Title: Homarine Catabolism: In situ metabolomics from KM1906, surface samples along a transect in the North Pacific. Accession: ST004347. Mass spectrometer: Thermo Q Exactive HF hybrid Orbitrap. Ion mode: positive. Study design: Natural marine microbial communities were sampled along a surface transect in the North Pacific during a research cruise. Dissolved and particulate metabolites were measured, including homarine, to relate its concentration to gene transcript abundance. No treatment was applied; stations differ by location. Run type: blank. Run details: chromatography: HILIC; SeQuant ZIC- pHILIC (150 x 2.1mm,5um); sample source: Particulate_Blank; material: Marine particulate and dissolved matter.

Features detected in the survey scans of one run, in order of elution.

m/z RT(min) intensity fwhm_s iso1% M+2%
244.155 2.31 5.9e4 7 - -
242.175 2.31 5.9e4 9 - -
306.191 2.31 5.9e4 7 - -
97.065 2.31 5.7e4 25 - -
81.071 2.31 4.9e4 13 - -
127.087 2.31 4.9e4 9 - -
93.070 2.31 4.7e4 12 - -
283.154 2.31 4.5e4 5 - -
256.155 2.31 4.4e4 13 - -
114.055 2.31 4.3e4 5 - -
364.233 2.31 4.2e4 15 - -
347.180 2.31 4.0e4 4 - -
248.149 2.31 4.0e4 4 - -
292.212 2.31 3.9e4 38 - -
280.155 2.31 3.9e4 23 - -
254.160 2.31 3.8e4 6 - -
62.982 2.31 3.8e4 170 - -
286.165 2.31 3.7e4 7 - -
264.160 2.31 3.6e4 63 - -
342.212 2.31 3.3e4 10 - -
147.055 2.31 3.3e4 14 - -
340.394 2.31 3.2e4 12 - -
305.244 2.31 3.2e4 7 - -
234.134 2.31 3.0e4 21 - -
376.233 2.31 3.0e4 20 - -
165.114 2.32 1.8e5 136 - -
297.154 2.32 1.6e5 4 - -
218.139 2.32 1.6e5 6 - -
225.134 2.32 1.3e5 6 - -
179.112 2.32 1.2e5 8 - -
190.050 2.32 1.2e5 6 - -
359.243 2.32 1.2e5 6 - -
231.123 2.32 1.1e5 5 - -
270.134 2.32 1.0e5 5 - -
139.075 2.32 8.0e4 7 - -
315.301 2.32 7.7e4 12 - -
294.191 2.32 7.5e4 5 - -
213.113 2.32 7.4e4 6 - -
192.096 2.32 6.8e4 6 - -
316.212 2.32 6.4e4 5 - -
216.123 2.32 6.0e4 6 - -
88.040 2.32 5.8e4 4 - -
277.149 2.32 5.7e4 6 - -
211.133 2.32 5.6e4 5 - -
171.102 2.32 5.4e4 7 - -
138.055 2.32 5.3e4 19 - -
111.081 2.32 5.0e4 45 - -
290.160 2.32 4.4e4 42 - -
248.164 2.32 4.1e4 4 - -
154.086 2.32 4.0e4 17 - -
193.122 2.32 3.7e4 8 - -
298.186 2.32 3.6e4 9 - -
184.097 2.32 3.5e4 9 - -
211.108 2.32 3.4e4 15 - -
136.100 2.32 3.4e4 9 - -
154.123 2.32 3.4e4 7 - -
436.254 2.32 3.2e4 4 - -
227.311 2.32 3.2e4 26 - -
111.044 2.32 3.0e4 14 - -
156.102 2.34 1.8e5 10 - -
230.248 2.34 9.3e4 27 - -
98.072 2.34 8.9e4 7 - -
277.107 2.34 7.5e4 7 - -
97.040 2.34 5.9e4 28 - -
114.559 2.34 5.3e4 34 - -
191.111 2.34 4.3e4 39 - -
164.107 2.34 4.1e4 45 - -
308.102 2.34 3.5e4 5 - -
214.144 2.34 3.2e4 17 - -
142.086 2.34 3.2e4 37 - -
117.111 2.34 3.2e4 174 - -
268.154 2.34 3.1e4 88 - -
219.170 2.34 3.0e4 6 - -
236.074 2.34 2.8e4 32 - -
60.065 2.36 1.1e5 341 - -
312.169 2.36 3.9e4 9 - -
73.533 2.36 3.4e4 5 - -
73.085 2.36 3.3e4 78 - -
141.114 2.37 1.2e5 95 - -
165.067 2.37 1.1e5 34 - -
112.062 2.37 8.6e4 18 - -
94.546 2.37 7.7e4 11 - -
100.025 2.37 6.9e4 29 - -
107.086 2.37 6.6e4 19 - -
135.081 2.37 5.7e4 19 - -
82.538 2.37 5.6e4 20 - -
162.077 2.37 5.3e4 15 - -
152.107 2.37 5.0e4 14 - -
119.090 2.37 4.6e4 132 - -
210.111 2.37 4.3e4 8 - -
315.191 2.37 4.0e4 6 - -
181.031 2.37 4.0e4 17 - -
125.096 2.39 1.2e5 9 - -
153.091 2.39 8.0e4 26 - -
105.074 2.39 7.7e4 45 - -
253.128 2.39 7.2e4 12 - -
166.046 2.39 6.7e4 29 - -
270.155 2.39 6.3e4 10 - -
143.049 2.39 6.2e4 30 - -
329.280 2.39 3.9e4 101 - -
